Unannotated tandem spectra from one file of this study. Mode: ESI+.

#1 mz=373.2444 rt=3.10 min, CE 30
154.086	100
171.113	9
172.097	23
184.121	11
197.128	41
215.139	90
279.186	16
306.203	15
367.234	16
373.245	13

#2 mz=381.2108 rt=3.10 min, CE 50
110.060	8
110.096	12
118.086	11
126.091	8
151.087	8
153.102	9
154.086	100
197.128	22
253.163	76
381.211	48

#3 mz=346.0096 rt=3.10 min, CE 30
80.947	22
112.098	100
186.044	30
214.039	17
217.026	44
230.034	18
258.029	69
282.837	37
300.848	31
305.843	48

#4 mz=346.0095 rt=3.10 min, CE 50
56.964	38
70.064	50
84.958	29
97.075	27
97.936	50
99.091	24
102.970	31
112.098	100
205.887	35
223.898	47

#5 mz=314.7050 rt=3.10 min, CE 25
153.102	5
154.086	33
157.115	12
171.113	10
172.097	15
196.145	6
197.128	7
242.168	100
287.207	12
305.699	7

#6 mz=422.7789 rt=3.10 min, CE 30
154.086	76
172.097	35
173.128	75
197.128	53
215.139	100
270.181	28
306.203	23
336.718	32
367.234	33
422.779	18

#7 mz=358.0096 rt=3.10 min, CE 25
199.988	17
203.972	29
233.993	21
239.983	34
252.991	100
253.999	45
257.993	19
269.993	28
271.001	53
272.009	27

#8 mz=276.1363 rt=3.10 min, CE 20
57.070	4
85.028	3
100.112	100
101.115	3
141.010	2
184.052	8
220.074	3
276.136	22

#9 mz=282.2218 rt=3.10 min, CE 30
57.070	1
84.960	1
89.060	3
113.963	1
134.096	5
210.128	1
211.136	4
231.900	1
236.878	1
282.222	100

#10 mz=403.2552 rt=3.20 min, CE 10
402.346	1
403.255	100

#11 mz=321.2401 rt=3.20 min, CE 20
84.045	2
84.081	4
86.097	3
110.071	2
172.097	2
201.007	2
240.051	2
258.061	2
303.232	2
321.240	100

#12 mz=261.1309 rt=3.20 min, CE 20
80.948	1
84.959	1
135.002	1
176.016	1
220.906	1
237.908	2
255.919	1
261.131	100

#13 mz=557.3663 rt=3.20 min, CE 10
385.245	1
557.366	100

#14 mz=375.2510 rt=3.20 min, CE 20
80.946	3
82.943	1
215.992	2
264.872	2
282.883	1
284.890	1
333.852	1
334.159	1
335.167	3
375.250	100

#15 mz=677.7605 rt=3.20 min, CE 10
677.354	1
677.760	100

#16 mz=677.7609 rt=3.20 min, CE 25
156.076	56
217.081	43
245.076	100
314.145	13
316.113	26
373.134	13
520.207	13
555.725	37
556.226	16
677.760	88

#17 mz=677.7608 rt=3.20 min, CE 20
156.076	8
217.081	2
245.076	8
316.113	3
520.207	3
555.725	7
556.227	3
668.755	4
669.255	3
677.760	100

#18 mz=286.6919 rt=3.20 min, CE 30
153.102	9
154.086	100
155.089	6
171.113	16
172.097	55
184.121	46
196.145	16
197.128	11
214.155	12
269.173	5

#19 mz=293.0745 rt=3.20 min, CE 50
56.049	14
56.964	52
74.060	23
84.959	48
86.060	35
102.970	13
114.055	14
132.065	40
161.032	100
192.911	16

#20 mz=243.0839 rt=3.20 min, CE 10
202.039	1
203.053	1
219.966	1
221.033	1
243.084	100

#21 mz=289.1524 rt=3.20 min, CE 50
56.964	100
70.065	19
84.080	15
84.959	81
99.091	26
102.970	24
105.033	21
116.985	14
165.923	16
192.911	18

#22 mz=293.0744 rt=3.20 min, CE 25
132.065	5
160.060	13
161.032	100
162.035	3
293.074	50

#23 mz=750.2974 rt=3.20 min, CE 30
70.065	9
84.081	11
129.102	100
166.053	16
213.087	16
226.119	32
244.129	26
281.080	20
314.135	14
378.133	75

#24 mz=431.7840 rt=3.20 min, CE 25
154.086	18
171.113	9
172.097	22
215.139	8
337.726	12
385.245	33
387.260	19
401.258	12
422.779	16
431.784	100

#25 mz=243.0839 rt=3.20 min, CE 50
55.934	22
56.965	100
58.065	38
70.065	18
81.070	16
84.081	34
84.960	45
91.054	19
114.066	14
197.165	61

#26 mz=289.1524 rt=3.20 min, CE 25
84.959	2
90.976	10
168.102	7
174.052	4
217.975	2
220.905	2
230.079	32
237.908	6
249.028	3
289.152	100

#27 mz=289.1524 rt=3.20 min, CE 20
90.976	6
168.101	2
174.052	2
220.934	2
230.079	13
237.908	3
245.022	2
248.901	3
249.028	2
289.152	100

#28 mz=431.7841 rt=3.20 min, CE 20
154.086	2
172.097	4
215.139	2
337.726	1
385.244	8
387.260	4
401.257	3
422.779	5
423.280	2
431.784	100

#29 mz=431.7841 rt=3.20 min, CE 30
154.086	100
171.113	27
172.097	62
197.128	33
215.139	21
337.726	38
385.245	55
387.260	41
401.257	18
431.784	42

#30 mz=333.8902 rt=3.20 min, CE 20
154.086	26
172.097	72
189.123	9
271.185	8
290.695	8
299.700	45
300.201	12
327.887	17
328.216	16
333.890	100

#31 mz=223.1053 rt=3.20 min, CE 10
141.959	1
159.969	1
166.086	1
200.973	2
205.095	1
223.105	100

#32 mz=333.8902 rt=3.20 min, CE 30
154.086	100
155.090	8
171.113	11
172.097	82
173.100	7
184.121	11
196.145	24
197.128	29
214.155	14
315.239	7

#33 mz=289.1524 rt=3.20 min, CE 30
84.959	5
90.976	17
168.101	21
173.037	7
174.052	11
189.007	6
207.017	7
230.079	73
239.044	6
289.152	100

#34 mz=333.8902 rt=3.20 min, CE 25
154.086	68
172.097	100
184.120	9
196.145	13
197.128	17
214.155	14
290.694	11
299.699	24
300.202	8
333.890	8

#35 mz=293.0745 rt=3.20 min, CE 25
161.032	100
162.036	3
293.074	34

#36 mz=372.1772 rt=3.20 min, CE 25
95.061	6
112.087	5
178.134	7
196.145	100
197.148	8
219.875	5
239.983	6
280.814	4
281.814	7
308.808	4

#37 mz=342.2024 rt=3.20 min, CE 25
57.069	2
80.947	2
110.070	2
154.085	6
171.112	30
172.096	11
231.911	2
277.850	3
295.861	3
342.202	100

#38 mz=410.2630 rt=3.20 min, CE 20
154.086	2
172.097	6
215.139	2
263.160	2
324.718	2
342.202	4
387.260	1
401.258	4
401.759	1
410.263	100

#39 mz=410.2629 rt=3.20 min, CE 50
100.076	5
110.096	8
118.086	10
153.102	5
154.086	100
155.089	7
172.097	15
191.139	4
196.144	11
197.128	26

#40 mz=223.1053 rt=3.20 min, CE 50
56.942	12
56.965	100
72.937	19
84.960	24
90.948	17
113.964	17
120.081	34
131.974	14
132.959	24
170.012	10

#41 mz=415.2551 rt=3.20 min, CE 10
414.273	1
414.787	1
415.255	100

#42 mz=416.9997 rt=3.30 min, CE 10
416.275	3
416.999	84
417.199	100
417.335	3
417.399	66

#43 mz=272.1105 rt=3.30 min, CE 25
84.960	2
85.028	1
86.096	1
121.065	1
139.050	6
140.053	1
192.911	1
210.921	1
220.905	1
272.111	100

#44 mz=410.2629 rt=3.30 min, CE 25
154.086	24
172.097	14
197.128	6
316.205	6
337.726	8
342.202	50
343.206	7
387.260	18
401.258	12
410.263	100

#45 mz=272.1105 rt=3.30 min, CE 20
139.050	4
140.053	1
220.906	1
238.916	1
248.901	1
249.909	1
266.911	1
272.111	100

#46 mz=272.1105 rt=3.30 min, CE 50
55.054	15
55.934	18
56.965	100
67.054	13
70.065	14
81.070	15
84.960	71
102.970	19
140.034	43
182.926	16

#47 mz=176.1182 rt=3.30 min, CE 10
158.961	1
176.118	100

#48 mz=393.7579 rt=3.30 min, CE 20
154.086	1
172.096	9
189.123	2
299.699	11
300.201	3
358.996	1
384.753	5
385.245	6
385.746	2
393.758	100

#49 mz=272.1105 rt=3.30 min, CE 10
139.050	2
248.879	1
248.900	2
266.911	1
272.110	100

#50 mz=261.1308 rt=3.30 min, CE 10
135.002	1
237.908	3
255.919	1
261.131	100

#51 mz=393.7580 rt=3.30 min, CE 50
110.060	5
110.096	6
126.091	5
153.102	8
154.086	100
155.089	7
171.113	10
172.096	30
196.144	21
197.128	22

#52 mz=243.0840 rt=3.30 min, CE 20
84.959	1
114.066	1
178.975	1
202.039	3
203.052	2
219.875	1
219.966	1
220.049	1
220.906	2
243.084	100

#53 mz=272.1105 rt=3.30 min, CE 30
84.959	6
85.028	2
86.096	3
95.085	2
139.050	11
140.034	3
158.996	2
192.911	4
210.921	3
272.110	100

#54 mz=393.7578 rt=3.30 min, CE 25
154.086	13
172.096	68
189.123	9
290.694	9
299.700	58
300.201	17
384.753	15
385.245	22
385.746	7
393.758	100

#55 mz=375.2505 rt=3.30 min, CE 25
72.079	1
80.946	5
82.943	2
185.957	1
215.992	1
230.916	1
264.872	1
333.852	1
335.167	3
375.250	100

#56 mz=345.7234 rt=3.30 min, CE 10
172.097	1
215.139	1
345.724	100

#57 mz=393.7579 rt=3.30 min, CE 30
154.086	39
172.096	100
173.100	7
189.123	8
197.128	7
290.694	14
299.699	41
300.201	11
385.244	13
393.758	17

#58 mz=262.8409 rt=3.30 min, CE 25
154.086	100
166.125	19
171.113	9
172.097	82
184.121	42
196.145	29
197.129	22
214.155	20
227.163	12
257.198	12

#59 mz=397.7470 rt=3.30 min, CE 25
154.086	48
166.107	74
172.097	17
197.128	23
240.157	23
288.192	27
325.210	20
342.202	79
362.229	24
397.747	100

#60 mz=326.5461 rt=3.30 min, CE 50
82.065	8
110.060	7
110.096	12
118.086	10
126.091	8
154.086	100
155.089	9
172.097	13
196.145	8
197.128	32

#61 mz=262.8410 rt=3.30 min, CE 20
154.086	76
166.125	21
172.097	100
184.121	63
193.126	23
196.145	19
197.129	11
214.155	20
214.818	18
257.198	11

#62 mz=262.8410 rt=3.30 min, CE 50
82.065	13
99.068	19
110.060	10
110.096	10
126.091	10
153.102	16
154.086	100
172.097	10
196.145	20
197.129	23

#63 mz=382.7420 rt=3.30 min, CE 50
81.069	6
110.095	11
118.085	8
126.090	6
154.085	100
155.089	7
172.096	19
197.128	33
215.138	6
270.181	6

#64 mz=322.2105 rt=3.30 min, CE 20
154.086	25
171.113	17
172.097	35
175.119	13
241.159	17
250.175	14
278.178	24
313.205	71
313.696	48
322.210	100

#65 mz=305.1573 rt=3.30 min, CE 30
84.959	4
86.096	1
144.980	2
158.996	5
162.991	3
177.007	4
189.007	2
210.951	3
253.881	3
305.157	100

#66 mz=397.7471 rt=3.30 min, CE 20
154.086	4
166.107	13
288.192	2
315.197	4
325.210	3
342.202	16
343.206	3
362.228	4
388.742	4
397.747	100

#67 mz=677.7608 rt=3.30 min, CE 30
110.069	17
156.075	49
199.070	10
217.080	61
245.075	100
314.145	11
316.112	17
520.206	13
555.726	21
580.247	13

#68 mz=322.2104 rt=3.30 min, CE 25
154.086	100
171.113	39
172.097	78
175.119	24
206.143	27
214.155	30
241.159	32
278.178	21
313.205	23
322.210	24

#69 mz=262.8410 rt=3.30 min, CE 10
154.086	1
172.097	7
173.100	1
184.121	3
193.126	6
214.818	2
250.834	1
256.838	11
257.172	4
262.842	100

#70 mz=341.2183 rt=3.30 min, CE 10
340.358	1
341.218	100
341.304	2

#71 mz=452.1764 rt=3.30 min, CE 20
88.038	9
156.076	15
181.060	15
199.070	13
217.081	97
218.085	8
245.076	100
246.080	9
316.113	11
448.181	7

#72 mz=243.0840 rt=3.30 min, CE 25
84.960	5
86.096	3
102.091	3
114.066	4
177.007	2
197.165	4
202.039	4
203.053	3
220.906	3
243.084	100

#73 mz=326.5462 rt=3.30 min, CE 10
133.086	15
154.086	13
172.097	100
215.139	59
230.144	64
260.178	12
285.014	13
302.901	15
306.195	23
320.876	29

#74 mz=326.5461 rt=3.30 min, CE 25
154.086	93
172.097	100
173.100	10
184.121	14
197.128	38
215.139	39
230.144	12
263.160	13
270.181	10
288.192	26

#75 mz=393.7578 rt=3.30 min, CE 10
393.266	3
393.758	100

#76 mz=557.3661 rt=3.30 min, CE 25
154.086	3
214.155	2
215.139	6
270.181	6
288.191	3
326.207	6
343.234	4
385.245	17
496.312	5
557.366	100

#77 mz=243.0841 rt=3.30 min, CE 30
56.965	18
84.081	9
84.960	27
86.097	15
102.091	20
114.066	23
197.128	10
197.165	38
202.107	10
243.084	100

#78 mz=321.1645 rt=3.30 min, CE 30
84.959	3
139.072	100
151.072	62
153.087	16
165.087	7
171.098	9
183.098	27
195.098	6
289.138	13
321.164	23

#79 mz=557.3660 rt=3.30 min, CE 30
154.086	17
155.118	6
197.128	7
214.155	8
215.139	11
326.207	11
344.218	7
385.244	20
496.313	10
557.366	100

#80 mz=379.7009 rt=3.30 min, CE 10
201.124	2
229.118	2
259.069	1
266.959	8
284.969	1
287.237	2
370.695	30
371.197	11
371.698	2
379.701	100

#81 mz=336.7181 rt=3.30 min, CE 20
154.086	4
172.097	31
173.100	2
215.139	2
245.150	1
251.173	4
263.160	8
288.192	5
327.713	2
336.718	100

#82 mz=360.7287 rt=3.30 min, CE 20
154.086	9
172.097	4
203.139	4
288.192	23
288.693	4
315.197	8
342.202	23
343.205	4
351.723	10
360.729	100

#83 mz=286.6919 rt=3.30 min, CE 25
154.086	100
171.113	21
172.097	71
184.121	44
196.145	13
197.129	21
214.155	16
269.174	21
270.167	25
278.178	38

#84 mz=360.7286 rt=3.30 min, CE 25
154.086	74
171.113	18
172.097	27
197.128	25
203.139	27
270.181	17
288.192	100
342.202	65
351.723	14
360.729	58

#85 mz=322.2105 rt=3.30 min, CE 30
72.044	13
154.086	100
171.113	29
172.097	45
184.120	21
196.144	19
197.128	20
206.143	21
214.155	17
241.159	11

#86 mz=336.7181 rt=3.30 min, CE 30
118.086	6
154.086	73
155.089	6
172.097	100
173.100	7
197.128	14
214.155	21
263.160	10
288.192	7
336.718	5

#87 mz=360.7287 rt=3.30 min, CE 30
118.086	11
154.086	100
171.113	13
172.097	27
197.128	41
203.139	19
243.162	14
270.181	23
288.192	60
342.202	25

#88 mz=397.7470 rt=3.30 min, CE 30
154.086	100
166.107	81
171.113	14
172.097	27
197.128	57
240.157	23
270.181	17
288.192	42
342.202	58
362.229	22

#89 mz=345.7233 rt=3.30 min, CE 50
82.065	6
110.060	6
110.096	10
118.086	8
126.091	7
154.086	100
155.089	7
172.097	13
196.145	10
197.129	25

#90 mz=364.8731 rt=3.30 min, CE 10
227.102	1
275.923	1
305.054	2
323.027	1
323.064	2
341.236	1
358.870	1
359.205	1
364.873	100

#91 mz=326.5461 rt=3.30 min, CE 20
154.086	53
172.097	100
184.121	15
197.128	20
215.139	47
221.139	12
230.144	27
263.160	13
263.841	17
288.192	18

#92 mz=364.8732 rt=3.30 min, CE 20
70.064	48
84.080	9
129.101	23
199.107	29
227.102	33
244.165	20
305.054	16
323.065	16
358.869	11
364.873	100

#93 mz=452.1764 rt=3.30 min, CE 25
88.037	13
102.053	13
110.070	11
156.075	35
181.059	24
199.070	19
217.081	100
245.076	71
383.659	10
448.181	12

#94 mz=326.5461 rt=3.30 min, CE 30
118.086	8
154.086	100
155.090	9
172.097	67
184.120	9
196.144	9
197.128	44
215.139	22
270.181	12
288.192	19

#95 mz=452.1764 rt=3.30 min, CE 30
84.043	12
88.037	17
102.053	24
110.070	27
156.075	51
181.059	35
199.070	22
217.081	100
245.076	50
383.659	11

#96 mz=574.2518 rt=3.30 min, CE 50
56.049	52
61.010	25
84.044	22
102.055	29
104.052	51
110.071	100
130.068	28
175.090	23
217.082	26
245.077	14

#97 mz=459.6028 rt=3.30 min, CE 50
56.049	26
60.044	10
61.010	12
84.044	24
102.055	19
104.053	22
110.071	100
130.068	8
141.066	9
175.090	9

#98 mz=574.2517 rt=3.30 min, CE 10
104.052	1
175.090	2
203.084	4
574.252	100

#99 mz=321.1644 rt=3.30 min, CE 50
56.964	13
84.055	4
84.959	14
97.050	4
102.969	4
139.072	100
151.072	69
153.088	30
165.088	12
192.910	4

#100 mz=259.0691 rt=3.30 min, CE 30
56.964	17
84.959	26
154.969	23
186.052	38
193.990	22
208.883	19
225.886	19
231.900	16
236.001	100
242.042	57

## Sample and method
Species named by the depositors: Homo sapiens
Study: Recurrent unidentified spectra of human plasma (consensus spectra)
